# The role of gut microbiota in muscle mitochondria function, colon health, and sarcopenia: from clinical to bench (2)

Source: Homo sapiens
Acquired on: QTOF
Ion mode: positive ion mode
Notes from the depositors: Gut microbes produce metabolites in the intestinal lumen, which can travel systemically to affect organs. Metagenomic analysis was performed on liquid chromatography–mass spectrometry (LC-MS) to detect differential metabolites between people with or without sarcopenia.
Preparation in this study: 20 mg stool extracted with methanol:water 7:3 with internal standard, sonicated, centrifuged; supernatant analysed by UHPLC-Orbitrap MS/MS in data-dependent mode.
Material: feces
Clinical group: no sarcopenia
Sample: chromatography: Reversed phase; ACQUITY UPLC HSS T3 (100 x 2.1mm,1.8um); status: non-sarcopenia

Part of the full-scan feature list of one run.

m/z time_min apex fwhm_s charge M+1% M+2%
309.131 3.94 5.9e2 6 - - -
246.044 3.94 5.5e2 3 - - -
297.131 3.94 5.0e2 34 - - -
205.122 3.94 4.4e2 38 - - -
119.085 3.94 4.3e2 2 - - -
135.117 3.94 4.2e2 3 - - -
285.130 3.94 3.6e2 4 - - -
211.095 3.94 3.3e2 8 - - -
230.067 3.94 3.3e2 2 - - -
293.136 3.95 8.2e2 31 - - -
95.086 3.95 7.2e2 26 - - -
199.133 3.95 7.0e2 24 - - -
229.191 3.95 5.5e2 3 - - -
251.173 3.95 5.2e2 2 - - -
113.097 3.95 5.1e2 10 - - -
255.121 3.95 4.6e2 31 - - -
71.049 3.95 4.3e2 26 - - -
333.130 3.95 4.1e2 5 - - -
401.723 3.95 3.9e2 2 - - -
169.086 3.95 3.4e2 5 - - -
195.102 3.95 3.3e2 2 - - -
137.060 3.95 6.2e2 8 - - -
125.096 3.95 6.0e2 13 - - -
780.455 3.95 5.3e2 2 - - -
123.081 3.95 5.2e2 35 - - -
265.141 3.95 4.9e2 37 - - -
111.044 3.95 4.3e2 36 - - -
323.146 3.95 2.9e2 7 - - -
281.175 3.96 6.7e2 40 - - -
277.141 3.96 3.7e2 2 - - -
271.153 3.96 3.4e2 9 - - -
121.102 3.96 2.7e2 5 - - -
155.070 3.97 4.4e2 9 - - -
107.070 3.97 2.4e2 4 - - -
81.033 3.98 4.1e2 36 - - -
407.205 3.98 3.2e2 2 - - -
177.948 3.98 2.6e2 4 - - -
379.249 3.99 1.1e3 3 2 47 -
262.108 3.99 3.4e2 2 - - -
358.221 3.99 3.2e2 3 - - -
262.981 3.99 2.9e2 4 - - -
384.205 4.00 5.3e2 2 - - -
220.096 4.00 5.6e2 3 - - -
196.032 4.00 4.5e2 2 - - -
540.329 4.00 3.5e2 3 - - -
278.036 4.01 5.6e2 3 - - -
369.130 4.01 4.9e2 4 - - -
416.110 4.01 4.5e2 7 - - -
237.059 4.01 4.3e2 2 - - -
322.105 4.01 3.9e2 2 - - -
302.138 4.02 1.0e3 3 - - -
297.168 4.02 8.1e2 14 - - -
329.140 4.02 4.8e2 3 - - -
300.123 4.02 4.6e2 2 - - -
542.809 4.02 4.2e2 2 - - -
257.174 4.02 3.3e2 3 - - -
273.167 4.03 8.6e2 6 - - -
123.044 4.03 4.1e2 5 - - -
159.992 4.03 3.8e2 3 - - -
356.146 4.04 9.4e2 2 - - -
316.154 4.04 6.8e2 3 - - -
100.076 4.04 3.5e2 4 - - -
107.967 4.04 3.4e2 5 - - -
151.075 4.04 3.0e2 9 - - -
383.089 4.05 7.2e2 5 - - -
299.148 4.05 2.5e2 4 - - -
306.133 4.05 6.0e2 2 - - -
406.217 4.06 6.6e2 2 - - -
328.114 4.06 5.3e2 2 - - -
562.342 4.06 4.7e2 4 - - -
349.118 4.07 7.1e2 3 - - -
291.113 4.07 6.7e2 3 - - -
176.070 4.07 6.4e2 3 - - -
682.401 4.07 5.4e2 2 - - -
333.124 4.07 5.1e2 2 - - -
285.054 4.07 4.9e2 3 - - -
564.820 4.07 4.2e2 3 - - -
361.117 4.07 3.0e2 2 - - -
206.081 4.08 9.6e2 3 - - -
244.028 4.08 9.1e2 4 - - -
208.060 4.08 4.4e2 3 - - -
77.039 4.08 4.2e2 13 - - -
395.227 4.08 4.1e2 2 - - -
118.065 4.08 3.8e2 2 - - -
275.118 4.09 4.5e2 3 - - -
164.071 4.10 8.6e2 5 - - -
375.130 4.10 3.1e2 4 - - -
255.159 4.11 6.2e2 30 - - -
323.184 4.11 5.0e2 41 - - -
295.152 4.12 1.0e3 28 - - -
109.101 4.12 9.5e2 3 - - -
227.114 4.12 6.9e2 2 - - -
584.356 4.12 6.1e2 4 2 62 -
586.834 4.12 5.6e2 4 - - -
85.065 4.13 3.5e2 14 - - -
81.034 4.13 3.1e2 11 - - -
428.231 4.14 1.1e3 3 2 43 -
94.041 4.14 4.3e2 72 - - -
314.195 4.15 2.9e2 12 - - -
237.148 4.15 6.7e2 30 - - -
606.369 4.16 7.5e2 4 2 54 -
608.846 4.17 5.3e2 4 2 74 -
350.160 4.17 5.0e2 2 - - -
333.133 4.17 4.3e2 3 - - -
141.090 4.17 3.3e2 3 - - -
183.102 4.17 3.0e2 2 - - -
197.153 4.18 3.6e2 10 - - -
219.138 4.18 3.4e2 9 - - -
107.967 4.18 3.3e2 12 - - -
123.044 4.19 8.1e2 4 - - -
111.044 4.19 3.7e2 6 - - -
455.752 4.20 6.9e2 3 - - -
439.254 4.20 4.5e2 2 - - -
347.112 4.20 4.3e2 2 - - -
366.154 4.20 3.9e2 2 - - -
165.090 4.20 3.1e2 7 - - -
436.774 4.20 5.3e2 3 - - -
385.068 4.20 4.6e2 3 - - -
458.231 4.20 4.6e2 2 - - -
299.147 4.20 3.1e2 2 - - -
239.088 4.20 2.7e2 5 - - -
630.860 4.22 5.4e2 3 - - -
628.381 4.22 5.3e2 4 2 67 -
381.199 4.22 5.3e2 3 - - -
395.197 4.22 5.2e2 15 - - -
548.345 4.23 6.4e2 2 - - -
213.149 4.23 4.6e2 14 - - -
193.122 4.23 4.2e2 13 - - -
102.969 4.23 3.9e2 15 - - -
550.823 4.23 3.7e2 2 - - -
157.974 4.23 3.3e2 9 - - -
177.948 4.23 2.6e2 6 - - -
279.158 4.24 6.5e2 54 - - -
277.142 4.24 3.4e2 8 - - -
262.981 4.25 5.3e2 10 - - -
339.178 4.25 5.2e2 51 - - -
94.041 4.25 4.4e2 95 - - -
267.158 4.25 4.0e2 12 - - -
210.113 4.25 3.8e2 9 - - -
267.120 4.25 3.2e2 16 - - -
309.167 4.25 2.6e2 4 - - -
650.393 4.25 5.4e2 3 - - -
183.102 4.25 3.9e2 5 - - -
921.520 4.26 8.8e2 3 - - -
458.789 4.26 6.8e2 2 - - -
477.766 4.26 6.6e2 2 - - -
480.244 4.26 5.2e2 2 - - -
652.873 4.26 4.4e2 2 - - -
299.010 4.26 3.2e2 2 - - -
223.095 4.26 2.6e2 3 - - -
141.023 4.27 3.9e2 2 - - -
353.169 4.27 3.5e2 2 - - -
570.359 4.28 5.2e2 3 - - -
312.145 4.28 4.9e2 2 - - -
572.835 4.28 4.5e2 2 - - -
265.023 4.28 4.0e2 2 - - -
311.146 4.29 3.8e2 19 - - -
130.159 4.29 3.2e2 25 - - -
672.409 4.29 3.1e2 3 - - -
269.137 4.29 2.3e2 3 - - -
381.073 4.30 4.8e2 3 - - -
339.120 4.30 4.3e2 3 - - -
674.886 4.30 3.8e2 2 - - -
499.779 4.32 6.9e2 3 - - -
965.546 4.32 5.4e2 2 - - -
337.163 4.33 5.0e2 10 - - -
595.349 4.33 4.8e2 5 - - -
502.258 4.33 3.7e2 2 - - -
592.372 4.34 8.0e2 2 2 60 -
201.087 4.34 7.9e2 9 - - -
187.120 4.34 4.1e2 7 - - -
277.141 4.34 3.4e2 5 - - -
55.054 4.35 5.8e2 6 - - -
245.123 4.35 4.7e2 7 - - -
347.109 4.36 6.7e2 2 - - -
101.096 4.36 6.6e2 9 - - -
343.103 4.36 4.8e2 5 - - -
283.083 4.36 3.9e2 4 - - -
516.283 4.37 7.5e2 2 - - -
264.075 4.37 6.6e2 7 - - -
1009.572 4.37 3.1e2 2 - - -
614.384 4.38 8.8e2 3 2 55 -
83.085 4.38 5.6e2 10 - - -
616.862 4.38 5.3e2 2 - - -
521.793 4.38 4.9e2 2 - - -
107.967 4.38 3.8e2 20 - - -
337.173 4.39 1.1e3 3 - - -
359.157 4.39 1.0e3 3 - - -
262.104 4.39 4.4e2 6 - - -
182.081 4.39 4.3e2 2 - - -
57.071 4.39 6.1e2 8 - - -
607.310 4.41 4.6e2 4 - - -
102.969 4.41 3.3e2 3 - - -
269.137 4.41 2.8e2 4 - - -
367.208 4.41 2.3e2 2 - - -
636.398 4.42 6.5e2 3 2 69 -
538.295 4.42 5.8e2 2 - - -
638.875 4.42 5.4e2 3 2 67 -
234.999 4.42 3.3e2 2 - - -
310.201 4.43 5.5e2 7 - - -
